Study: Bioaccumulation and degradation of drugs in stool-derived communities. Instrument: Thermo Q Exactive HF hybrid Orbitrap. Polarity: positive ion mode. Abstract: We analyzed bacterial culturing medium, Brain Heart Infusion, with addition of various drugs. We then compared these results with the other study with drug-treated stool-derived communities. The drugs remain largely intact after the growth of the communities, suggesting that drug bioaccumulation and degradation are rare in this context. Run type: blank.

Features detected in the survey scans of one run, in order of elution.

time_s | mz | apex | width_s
37 | 97.040 | 2.9e5 | 85
37 | 300.202 | 2.8e5 | 7
37 | 170.985 | 2.2e5 | 18
37 | 314.850 | 1.7e5 | 16
37 | 273.053 | 1.1e5 | 6
37 | 134.045 | 9.2e4 | 3
37 | 431.824 | 8.9e4 | 8
37 | 89.071 | 7.8e4 | 8
37 | 290.196 | 7.5e4 | 4
37 | 264.144 | 3.8e5 | 6
37 | 304.892 | 1.5e5 | 12
37 | 395.796 | 1.2e5 | 10
37 | 214.032 | 1.2e5 | 19
37 | 68.994 | 1.1e5 | 12
37 | 155.082 | 7.9e4 | 10
37 | 311.184 | 7.9e4 | 2
37 | 196.119 | 7.6e4 | 6
38 | 136.112 | 4.4e5 | 5
38 | 151.097 | 2.7e5 | 15
38 | 98.072 | 2.6e5 | 13
38 | 366.798 | 1.5e5 | 15
38 | 507.750 | 1.4e5 | 8
38 | 342.064 | 1.1e5 | 5
38 | 73.040 | 1.1e5 | 2
38 | 538.723 | 9.0e4 | 8
38 | 277.860 | 8.9e4 | 2
38 | 113.071 | 7.8e4 | 5
38 | 101.071 | 6.7e4 | 3
38 | 90.009 | 1.3e5 | 6
38 | 144.989 | 1.2e5 | 3
38 | 157.006 | 1.1e5 | 10
38 | 143.959 | 6.6e5 | 21
38 | 142.962 | 5.5e5 | 20
38 | 180.022 | 3.4e5 | 20
38 | 184.989 | 2.5e5 | 6
38 | 139.050 | 1.4e5 | 11
38 | 141.928 | 9.2e4 | 9
38 | 167.082 | 6.2e4 | 8
39 | 99.014 | 3.7e5 | 4
39 | 316.891 | 1.2e5 | 6
